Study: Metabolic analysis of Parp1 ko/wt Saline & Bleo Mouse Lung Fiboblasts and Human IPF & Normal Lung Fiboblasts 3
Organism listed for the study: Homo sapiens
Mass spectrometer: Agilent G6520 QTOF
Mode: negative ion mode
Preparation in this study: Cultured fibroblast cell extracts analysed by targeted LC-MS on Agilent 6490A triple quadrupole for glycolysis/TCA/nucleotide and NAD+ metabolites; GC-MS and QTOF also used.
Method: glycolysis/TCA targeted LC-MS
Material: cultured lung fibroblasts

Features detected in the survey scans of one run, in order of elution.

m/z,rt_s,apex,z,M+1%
210.087,996,6.6e2,-,-
258.920,997,1.1e3,-,-
345.030,997,8.1e2,-,-
354.054,997,6.7e2,-,-
233.926,998,8.7e2,-,-
174.953,998,7.3e2,-,-
116.968,999,1.4e3,-,-
136.933,1000,6.5e2,-,-
318.074,1001,1.2e3,-,-
281.059,1002,6.7e2,-,-
243.095,1002,6.1e2,-,-
176.044,1003,8.6e2,-,-
194.904,1003,8.1e2,-,-
327.016,1003,7.0e2,-,-
345.087,1003,6.6e2,-,-
209.933,1003,6.4e2,-,-
514.215,1003,5.8e2,-,-
667.189,1004,1.3e3,1,63
261.056,1004,1.2e3,-,-
315.180,1004,8.1e2,-,-
176.983,1004,8.1e2,-,-
227.203,1004,8.0e2,-,-
641.206,1005,1.8e3,-,-
295.043,1006,1.6e3,-,-
958.388,1006,6.5e2,-,-
336.900,1007,6.0e2,-,-
193.054,1008,7.4e2,-,-
642.212,1008,6.0e2,1,58
287.910,1009,7.8e2,-,-
233.921,1009,7.2e2,-,-
134.893,1012,1.5e3,-,-
258.921,1012,1.1e3,-,-
173.957,1012,8.2e2,-,-
174.954,1012,7.4e2,-,-
192.956,1012,6.0e2,-,-
171.102,1015,9.7e2,-,-
199.074,1015,7.3e2,-,-
284.263,1016,1.1e3,-,-
174.990,1016,6.4e2,-,-
288.905,1017,1.0e3,-,-
142.021,1017,8.7e2,-,-
233.925,1017,6.8e2,-,-
203.066,1018,1.6e3,-,-
305.023,1018,7.4e2,-,-
227.200,1018,6.6e2,-,-
203.068,1020,1.3e3,-,-
351.102,1020,1.1e3,-,-
233.077,1021,1.1e3,-,-
267.089,1021,1.1e3,-,-
302.099,1021,1.1e3,-,-
409.055,1021,6.1e2,-,-
284.126,1022,7.2e2,-,-
232.010,1023,9.0e2,-,-
260.092,1023,6.1e2,-,-
78.959,1024,1.3e3,-,-
274.107,1024,9.7e2,-,-
334.030,1024,8.1e2,-,-
373.083,1024,7.2e2,-,-
130.049,1024,5.9e2,-,-
152.936,1025,1.1e3,-,-
290.043,1026,1.6e3,-,-
223.020,1027,1.8e3,1,25
877.004,1027,1.8e3,-,-
1010.020,1027,1.5e3,-,-
1007.996,1027,1.4e3,-,-
889.018,1027,1.4e3,-,-
241.216,1027,1.3e3,-,-
290.100,1027,1.2e3,-,-
173.083,1027,1.1e3,-,-
887.987,1027,9.9e2,-,-
161.045,1027,9.7e2,-,-
503.966,1027,8.9e2,-,-
143.106,1027,8.7e2,-,-
994.030,1027,8.0e2,-,-
1005.005,1027,7.1e2,-,-
1081.006,1027,6.3e2,-,-
201.111,1027,6.3e2,-,-
409.058,1027,5.8e2,-,-
116.970,1028,1.4e3,-,-
303.232,1028,1.3e3,-,-
285.102,1028,8.6e2,-,-
159.065,1028,6.6e2,-,-
976.011,1029,1.9e3,-,-
284.265,1029,1.8e3,-,-
385.006,1029,1.8e3,-,-
1186.151,1029,1.7e3,-,-
989.013,1029,1.6e3,1,53
481.964,1029,1.6e3,-,-
1148.203,1029,1.5e3,-,-
227.203,1029,1.4e3,-,-
253.217,1029,1.4e3,-,-
1163.189,1029,1.3e3,-,-
181.009,1029,1.3e3,-,-
883.002,1029,1.2e3,1,75
725.532,1029,1.1e3,-,-
924.047,1029,1.1e3,-,-
334.034,1029,9.9e2,-,-
113.022,1029,8.4e2,-,-
868.006,1029,7.8e2,-,-
782.003,1029,6.9e2,-,-
215.128,1029,6.7e2,-,-
150.938,1029,6.3e2,-,-
299.002,1030,6.7e2,-,-
140.010,1031,7.8e2,-,-
145.051,1032,9.8e2,-,-
709.937,1032,6.1e2,-,-
300.047,1033,1.3e3,-,-
227.199,1033,1.2e3,-,-
176.984,1033,9.4e2,-,-
135.017,1033,7.9e2,-,-
344.033,1033,6.0e2,-,-
325.040,1034,1.7e3,-,-
328.055,1034,1.1e3,-,-
152.937,1034,6.9e2,-,-
275.019,1036,1.7e3,-,-
536.070,1036,1.5e3,-,-
193.052,1036,9.5e2,-,-
285.098,1036,8.9e2,-,-
132.028,1036,6.7e2,-,-
349.048,1037,8.6e2,-,-
115.075,1038,9.2e2,-,-
288.966,1038,8.9e2,-,-
135.021,1038,8.2e2,-,-
192.972,1038,7.3e2,-,-
286.969,1039,1.6e3,-,-
517.041,1039,6.4e2,-,-
261.056,1040,1.6e3,-,-
235.990,1040,9.8e2,-,-
796.018,1040,7.9e2,-,-
235.992,1041,1.2e3,-,-
1010.027,1041,7.0e2,-,-
487.292,1041,6.8e2,-,-
302.944,1042,9.1e2,-,-
299.006,1042,6.6e2,-,-
411.006,1043,7.4e2,-,-
267.045,1043,5.8e2,-,-
314.966,1044,1.7e3,-,-
270.965,1044,1.5e3,-,-
322.998,1044,1.0e3,-,-
231.021,1044,1.0e3,-,-
348.957,1044,6.8e2,-,-
384.975,1045,1.4e3,-,-
583.066,1045,1.3e3,-,-
232.921,1045,8.8e2,-,-
536.084,1045,8.0e2,-,-
431.034,1045,7.2e2,-,-
145.014,1045,6.7e2,-,-
371.016,1045,6.5e2,-,-
313.969,1045,5.9e2,-,-
316.979,1046,1.8e3,-,-
264.039,1046,1.8e3,-,-
519.048,1046,1.7e3,-,-
348.084,1046,1.4e3,-,-
285.103,1046,8.0e2,-,-
328.976,1046,6.9e2,-,-
531.087,1046,6.4e2,-,-
547.052,1046,6.0e2,-,-
375.032,1046,5.8e2,-,-
343.019,1047,9.4e2,-,-
357.086,1047,8.1e2,-,-
336.998,1047,7.1e2,-,-
364.937,1047,7.1e2,-,-
387.000,1048,9.9e2,-,-
227.199,1048,9.7e2,-,-
192.957,1048,6.2e2,-,-
446.053,1049,1.0e3,-,-
394.945,1049,1.0e3,-,-
332.953,1050,1.2e3,-,-
261.035,1050,1.1e3,-,-
171.135,1050,9.9e2,-,-
216.910,1050,7.8e2,-,-
338.977,1050,7.8e2,-,-
291.020,1050,7.1e2,-,-
252.914,1051,1.7e3,-,-
628.055,1051,1.6e3,-,-
378.969,1051,1.2e3,-,-
302.531,1051,1.1e3,-,-
356.048,1051,7.9e2,-,-
426.079,1051,7.7e2,-,-
318.978,1051,7.3e2,-,-
199.000,1053,1.3e3,-,-
303.081,1054,7.2e2,-,-
152.935,1054,6.2e2,-,-
247.038,1055,1.7e3,-,-
118.942,1055,8.5e2,-,-
429.008,1055,7.6e2,-,-
198.952,1055,7.4e2,-,-
344.024,1055,7.0e2,-,-
116.071,1055,6.8e2,-,-
423.017,1055,6.7e2,-,-
455.094,1057,8.2e2,-,-
256.115,1057,8.0e2,-,-
171.138,1057,7.9e2,-,-
211.124,1057,6.6e2,-,-
503.086,1057,6.5e2,-,-
535.036,1057,5.9e2,-,-
603.995,1057,5.9e2,-,-
338.989,1057,5.8e2,-,-
644.029,1058,1.6e3,-,-
328.112,1058,1.2e3,-,-
